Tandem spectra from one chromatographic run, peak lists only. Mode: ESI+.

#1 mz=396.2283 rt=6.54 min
107.0508 999
302.1148 478
108.0542 410
195.0682 307
196.0717 239
290.1146 206
153.0569 183
177.0573 181
301.1114 173
178.0610 119
379.2023 93
183.0684 82
289.1115 73
154.0602 73
184.0717 64
91.0556 53
79.0554 44
105.0715 43
149.0620 41

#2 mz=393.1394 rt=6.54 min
179.0366 999
299.0958 694
287.0956 441
167.0365 191
107.0508 168
376.2647 168
197.0475 157
149.0256 145
147.0463 126
121.0303 54

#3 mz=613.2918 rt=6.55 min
462.2740 999
126.0238 640
480.2847 574
498.2957 458
337.2567 327
319.2470 214
209.1355 210
516.3066 187
227.1462 162
208.0671 154
159.1192 148
199.1510 119
157.1037 119
107.0871 118
213.1664 105
171.1194 101
119.0874 95
81.0711 95
95.0868 94
183.1195 89
145.1033 84
185.1352 83

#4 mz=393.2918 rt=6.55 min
179.0366 999
299.0957 588
287.0955 394
376.2645 200
107.0508 200
167.0364 196
197.0475 154
149.0255 153
147.0463 116
121.0302 72
300.0989 57
57.0710 46

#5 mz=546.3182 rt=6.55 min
413.3114 999
466.3588 584
395.2997 438
95.0873 163
81.0711 155
159.1192 132
109.1026 98
67.0554 97
69.0710 93
143.0882 91
119.0874 90
448.3463 85
133.1028 84
97.1030 81
145.1035 80
107.0872 79
121.1033 75
93.0714 75
55.0552 75
183.1186 74
161.1350 73
79.0550 65

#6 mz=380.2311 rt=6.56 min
151.0777 999
75.0275 660
230.1607 497
191.1096 325
380.2308 259
92.0542 216
69.0710 208
271.1731 117
123.0824 110
95.0869 101
111.1186 98
139.1139 87
177.0937 87
242.1606 79
289.1847 62
203.1098 53
81.0711 50
205.1256 41
67.0553 41
135.0823 41

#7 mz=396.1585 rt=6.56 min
107.0508 999
302.1149 388
108.0541 321
195.0682 306
301.1115 249
177.0573 178
153.0570 178
196.0717 172
290.1151 129
289.1115 116
183.0679 95
178.0605 95
154.0603 65
184.0716 45

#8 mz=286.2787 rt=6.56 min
268.2673 999
56.0507 173
238.2570 146
55.0553 138
67.0554 109
69.0709 104
95.0869 94
81.0711 81
57.0710 80
83.0868 72
79.0554 59
58.0299 49
250.2574 48
109.1029 47
93.0711 43

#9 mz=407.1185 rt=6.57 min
193.0526 999
313.0749 868
313.1117 477
301.0751 281
283.0638 225
407.1181 172
121.0302 117
107.0508 112

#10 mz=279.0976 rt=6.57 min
279.0973 999
219.0602 403
149.0255 400
201.0496 345
81.0710 123
95.0870 86
67.0553 81
204.0471 49
173.0539 48
124.0892 45
109.1026 37
92.0507 33
156.0135 31
157.0052 24
120.0014 22
93.0713 21
171.0399 20
91.0559 19
64.0553 17

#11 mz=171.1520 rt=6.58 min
72.0455 999
89.0722 970
171.1517 957
83.0868 275
55.0554 243

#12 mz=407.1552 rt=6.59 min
193.0525 999
313.1117 371
313.0751 159
301.0756 45
107.0508 42
283.0649 41

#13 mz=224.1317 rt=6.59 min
224.1315 999
93.0714 630
165.0572 399
121.0667 238
79.0554 209
91.0557 169
113.9654 134
58.0663 113
60.0819 97
159.9716 86
141.9607 78
119.0510 76
155.9772 55
95.0504 52
97.9703 34
77.0398 32
105.0463 31
200.9756 30
178.0195 29
103.0556 26
73.0658 26

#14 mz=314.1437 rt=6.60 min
268.1007 999
212.1102 124
286.1115 101
184.1149 84

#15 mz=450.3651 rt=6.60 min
397.3158 999
415.3266 604
175.1146 313
135.0828 236
95.0870 217
81.0711 213
93.0713 183
145.1035 178
105.0714 175
119.0875 174
133.1033 172
109.1027 163
107.0872 149
97.1026 139
159.1196 130
147.1192 128
55.0553 128
131.0876 127
213.1672 121
176.1176 115
161.1352 110
136.0856 109

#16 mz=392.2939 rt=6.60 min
179.0366 999
299.0958 601
287.0956 412
197.0475 229
167.0365 205
107.0508 193
149.0257 147
310.2657 129
147.0463 123
356.2714 118
145.1033 88
374.2820 87
121.0304 62
309.2625 53
146.1068 48
338.2605 45
355.2683 40

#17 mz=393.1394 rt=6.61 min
179.0367 999
299.0959 654
287.0957 407
167.0364 183
107.0508 163
197.0476 158
149.0256 124
147.0463 107
121.0304 69

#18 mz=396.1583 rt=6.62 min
107.0508 999
302.1149 362
108.0541 335
195.0682 321
301.1114 244
153.0569 179
196.0715 177
177.0574 172
290.1145 164
289.1113 117
183.0680 111
178.0607 97
154.0603 70
184.0712 52
149.0618 44

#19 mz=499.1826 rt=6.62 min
179.0366 999
299.0958 732
287.0955 266
197.0476 228
213.0941 166
149.0255 148
167.0364 120
191.0366 107
107.0507 99
121.0303 85
147.0465 70
393.1423 67
405.1446 67
311.0591 60

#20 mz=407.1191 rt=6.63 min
193.0526 999
313.1119 477
313.0752 128
371.2634 72
147.1190 49
372.2666 47
325.2574 47

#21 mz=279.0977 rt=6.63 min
279.0973 999
149.0257 419
219.0602 324
201.0494 303
95.0870 71
81.0710 69
173.0544 66
67.0553 64
204.0470 48
124.0887 46
108.0458 30
113.0163 24
172.9639 22
57.0712 21
92.0508 21
105.0721 20
156.0142 20
106.0131 18

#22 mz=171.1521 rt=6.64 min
72.0455 999
171.1517 881
89.0723 850
83.0868 294
55.0554 216
100.1135 48
83.0817 41

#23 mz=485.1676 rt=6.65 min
391.1231 999
177.0210 928
195.0319 842
165.0208 777
107.0508 683
379.1231 536
297.0803 402
109.0301 395
285.0799 242
271.0642 220
121.0667 189
183.0317 170
253.0532 165
273.0797 140
81.0347 122
95.0506 85
153.0205 76
147.0464 69
485.1643 48
79.0553 46

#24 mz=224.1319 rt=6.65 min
224.1315 999
93.0714 671
165.0572 367
79.0554 232
121.0666 231
91.0557 200
113.9654 174
58.0662 158
60.0819 84
141.9610 68
159.9718 64
119.0512 62
95.0506 45
97.9704 43
200.9755 36
71.0139 34
155.9772 33
178.0194 31
73.0659 29
103.0558 28
177.9594 27

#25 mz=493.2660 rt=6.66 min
178.0196 999
71.0139 581
126.0239 543
206.0150 540
248.0259 512
224.0257 500
136.0085 248
81.0711 209
95.0870 164
109.1028 107
123.1186 105
108.0132 98
220.0309 87
266.0370 86
69.0710 82
137.1345 80
67.0553 70
108.9970 69
79.0553 60
107.0872 52
95.0142 52
97.0300 51

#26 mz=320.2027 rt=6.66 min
165.0936 999
320.2030 659
164.0858 283
136.0908 104
137.0983 103
302.1911 89
121.0667 86
176.0858 85
205.1252 51

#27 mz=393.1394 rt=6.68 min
107.0508 999
167.0367 896
179.0364 642
299.0952 470
393.1383 437
287.0954 412
356.2709 304
310.2657 280
374.2831 206
145.1034 181
147.0462 166
185.0475 155
197.0480 137
357.2735 122
81.0712 119
311.2707 116
67.0191 115
171.0472 109
338.2618 108
375.2852 95
149.0254 93
109.1029 87

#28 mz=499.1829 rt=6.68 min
179.0366 999
191.0368 792
299.0957 559
311.0955 360
405.1395 342
209.0475 261
107.0508 260
393.1391 223
287.0961 192
197.0476 167
167.0366 109
213.0942 99
123.0460 92
149.0255 87
147.0464 69
121.0667 59
121.0302 59
267.0679 55
285.0791 47
95.0507 47
65.0397 47

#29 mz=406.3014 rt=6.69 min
371.2631 999
325.2567 431
147.1190 348
389.2727 311
145.1035 192
105.0716 141
353.2531 138
193.0523 113
126.0239 109
199.1502 84
307.2463 82
335.2415 70
95.0871 69
159.1191 68
81.0710 63
169.1043 59
107.0870 56
161.1350 54
157.1034 52
67.0554 52
119.0875 51
93.0712 45

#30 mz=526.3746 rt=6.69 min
142.0286 999
341.3102 520
149.0984 394
88.0406 324
189.1305 321
95.0871 248
69.0709 199
57.0711 197
109.1029 189
81.0711 180
106.0514 170
98.9859 146
427.3613 132
121.1029 127
421.2775 122
107.0873 118
67.0553 117
135.1190 114
367.3408 109
71.0867 105
147.1189 89
55.0554 89

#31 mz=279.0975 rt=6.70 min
279.0972 999
149.0257 397
219.0601 376
201.0493 243
81.0711 68
204.0465 63
124.0886 59
67.0552 55
109.1029 44
108.0460 41
92.0506 41
173.0546 34
95.0870 33
95.0505 23
57.0711 22
245.1183 21
69.0711 21
59.9974 20

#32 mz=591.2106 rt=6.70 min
391.1233 999
195.0318 791
177.0210 747
165.0208 456
107.0507 389
297.0804 386
109.0301 305
379.1230 253
285.0805 208
213.0945 185
121.0669 182
271.0634 170
183.0318 132
253.0530 126
81.0348 97
95.0506 69
273.0792 49
289.0751 40

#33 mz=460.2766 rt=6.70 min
119.0874 999
135.0826 194
107.0872 123
415.2176 77
69.0346 42

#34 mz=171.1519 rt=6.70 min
72.0455 999
171.1519 983
89.0723 875
83.0868 272
55.0554 205

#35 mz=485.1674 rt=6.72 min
177.0210 999
391.1231 990
165.0208 674
195.0318 600
107.0508 572
379.1230 552
297.0802 428
109.0301 322
285.0802 262
271.0641 221
121.0667 165
253.0531 132
273.0795 125
183.0318 114
81.0347 97
95.0506 68
153.0204 68
147.0464 53

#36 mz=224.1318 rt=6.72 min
224.1314 999
93.0713 725
165.0571 372
121.0667 209
79.0554 197
91.0556 182
113.9655 162
58.0662 137
119.0512 93
159.9713 89
60.0818 80
141.9610 75
200.9750 46
95.0507 44
131.9760 35
56.9433 35
155.9768 32
103.0559 31
105.0463 31

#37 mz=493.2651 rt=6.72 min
178.0197 999
206.0151 540
248.0255 472
71.0139 468
126.0241 462
224.0257 344
136.0086 250
95.0870 190
81.0711 134
108.0133 106
108.9973 98
123.1190 95
119.0876 88
69.0709 87
109.1032 78
55.0554 75
93.0714 74
220.0309 62
95.0142 56
85.0296 52

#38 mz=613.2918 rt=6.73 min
462.2740 999
126.0239 782
480.2849 583
337.2574 439
498.2956 397
209.1355 284
319.2468 210
516.3054 208
227.1470 182
157.1037 160
208.0668 156
199.1513 137
159.1195 126
81.0711 121
213.1668 121
133.1032 119
105.0714 116
227.1820 112
107.0871 109
185.1351 105
171.1192 100
145.1028 96

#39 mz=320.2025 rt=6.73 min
165.0934 999
320.2028 615
164.0857 303
137.0982 164
136.0907 131
176.0856 93
205.1248 83
166.0969 57
121.0665 56
302.1907 54
109.1035 50

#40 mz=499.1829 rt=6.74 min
191.0368 999
179.0365 516
311.0958 442
405.1392 434
209.0474 301
393.1382 207
107.0511 203
299.0953 137
123.0461 102
95.0506 80
121.0666 79
67.0554 52

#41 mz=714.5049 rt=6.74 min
282.2832 999
300.2946 137
252.2728 108
56.0506 90
81.0710 63
95.0871 61
69.0711 55
119.0872 54
264.2732 53
83.0868 53
57.0710 53
107.0874 49
55.0552 48
67.0553 45

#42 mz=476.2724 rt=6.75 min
133.0668 999
119.0875 474
107.0873 200
297.1374 180
135.0825 145
81.0710 90
67.0550 65
145.1042 59
434.1208 58
79.0548 57
105.0713 56
93.0714 55
111.0459 53
95.0871 50

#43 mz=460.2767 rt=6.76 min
119.0874 999
135.0826 184
107.0872 146
415.2171 62
69.0346 54

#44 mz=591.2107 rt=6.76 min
195.0318 999
165.0208 909
177.0211 806
391.1233 713
107.0508 619
285.0803 463
297.0802 460
379.1234 325
109.0302 307
121.0668 293
485.1664 280
183.0315 265
213.0939 252
497.1675 213
271.0641 195
81.0347 117
273.0800 114
147.0466 104
253.0521 103
95.0505 60
289.0751 46
153.0204 44

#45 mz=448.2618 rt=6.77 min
133.0669 999
91.0557 683
122.0288 619
79.0554 383
117.0716 350
67.0554 345
105.0715 336
129.0717 312
119.0870 308
93.0714 298
131.0874 293
81.0713 241
95.0869 198
107.0871 194
143.0875 180
145.1034 175
297.1383 137
157.1036 136
159.1196 135
76.0228 131
133.1034 131
151.0780 119

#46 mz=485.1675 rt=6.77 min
391.1232 999
195.0318 822
165.0209 800
177.0211 704
107.0508 652
379.1232 465
297.0800 402
109.0301 331
285.0802 291
121.0668 213
119.0510 198
183.0318 195
271.0639 189
253.0540 146
273.0794 145
213.0943 125
147.0464 93
95.0509 70
91.0557 69
81.0347 64
79.0554 51
347.1345 46

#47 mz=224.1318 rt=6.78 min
224.1316 999
93.0714 703
165.0572 320
121.0668 225
79.0555 220
113.9655 216
91.0557 189
58.0662 132
159.9716 117
141.9610 109
60.0819 89
119.0512 75
95.0508 60
97.9704 59
200.9747 58
155.9773 55
56.9433 36
72.9381 35
103.0559 34
105.0465 34
131.9767 29

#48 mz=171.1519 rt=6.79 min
171.1518 999
72.0455 992
89.0723 819
83.0867 310
55.0553 200

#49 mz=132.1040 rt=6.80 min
86.0977 999
88.0056 466
89.0033 241
97.0110 168
98.0087 100
115.9660 78
69.0711 61
117.9613 46

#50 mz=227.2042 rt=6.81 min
95.0869 999
69.0710 946
109.1029 945
151.1503 633
191.1821 545
121.1031 511
149.1349 425
135.1189 398
123.1187 379
107.0871 361
83.0868 320
81.0712 315
209.1566 303
55.0553 279
57.0710 251
93.0713 246
119.9769 223
85.0662 215
67.0555 212
163.9677 151
118.9692 140
162.9707 137

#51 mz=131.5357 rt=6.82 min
86.0977 999
88.0056 726
97.0110 274
115.9659 114
69.0710 63
79.0002 47

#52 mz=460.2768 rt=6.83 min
119.0874 999
135.0825 220
107.0872 148
415.2179 81
69.0346 55

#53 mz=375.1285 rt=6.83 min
255.0689 999
375.1280 798
147.0463 457
119.0508 177
184.0550 82
91.0556 76
118.0515 75
239.0372 41
107.0510 41

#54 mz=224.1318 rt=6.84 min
224.1314 999
93.0713 695
165.0572 402
113.9654 267
79.0554 217
121.0667 211
91.0556 195
159.9715 133
58.0662 132
141.9608 124
119.0510 84
60.0820 79
97.9702 74
56.9433 64
155.9774 60
200.9756 60
131.9762 45
95.0504 41
72.9383 39
105.0465 30
77.0395 28

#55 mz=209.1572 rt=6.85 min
209.1567 999
57.0710 164
153.0933 108
125.0980 40
68.9982 25
69.0711 25
107.0872 17
83.0503 16
135.0825 16
83.0866 14
181.1617 14
111.0820 14
167.1088 12
93.0712 11
85.0295 10
193.1250 10
151.0774 10
81.0711 10
125.0616 9
97.0297 8
97.0664 7
95.0869 7

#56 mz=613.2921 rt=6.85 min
462.2739 999
126.0238 727
480.2849 591
498.2954 420
337.2571 309
209.1353 220
319.2464 189
516.3060 183
208.0667 176
227.1472 157
213.1668 132
159.1196 127
199.1510 117
119.0875 106
81.0711 103
157.1034 100
145.1034 99
95.0870 98
107.0874 98
105.0712 96
93.0713 90
185.1348 85

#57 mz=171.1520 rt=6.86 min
171.1519 999
89.0723 929
72.0455 898
83.0867 253
55.0554 192

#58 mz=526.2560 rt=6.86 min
197.0838 999
341.3098 466
88.0407 300
81.0712 230
149.0984 202
95.0871 199
98.9858 163
57.0710 133
106.0515 124
154.0643 113
109.1029 109
189.1305 101
93.0712 100
151.0777 100
107.0870 89
155.0127 81
71.0866 79
69.0710 79
126.0241 79
123.1187 78
231.1048 78
421.2764 75

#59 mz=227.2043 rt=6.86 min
109.1029 999
95.0869 968
69.0710 829
151.1505 709
191.1824 619
121.1030 496
149.1348 379
107.0872 369
135.1189 369
123.1186 353
83.0867 297
81.0711 284
67.0553 204
85.0661 201
99.0820 165
55.0554 162
227.2037 156
57.0710 143
119.9771 139
93.0713 121
209.1570 114
163.9668 94

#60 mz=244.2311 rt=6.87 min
227.2039 999
191.1823 897
109.1029 659
95.0869 626
151.1505 583
69.0710 507
121.1031 397
149.1345 324
123.1186 285
135.1189 263
107.0871 196
83.0868 196
81.0711 179
85.0659 134
99.0820 114
93.0713 99
55.0553 93
127.1136 91
111.1185 77
57.0710 75
209.1932 70
71.0866 58

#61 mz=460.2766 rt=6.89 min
119.0874 999
135.0826 204
107.0869 113
149.0984 61
69.0347 52
165.0935 49

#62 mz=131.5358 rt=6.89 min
86.0977 999
88.0056 640
97.0111 256
115.9660 92
69.0710 53

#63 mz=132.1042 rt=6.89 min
86.0977 999
88.0056 451
89.0033 287
97.0110 208
98.0086 131
115.9658 69
117.9613 57
69.0710 51

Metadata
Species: Mus musculus
Acquired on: Q Exactive
Dataset: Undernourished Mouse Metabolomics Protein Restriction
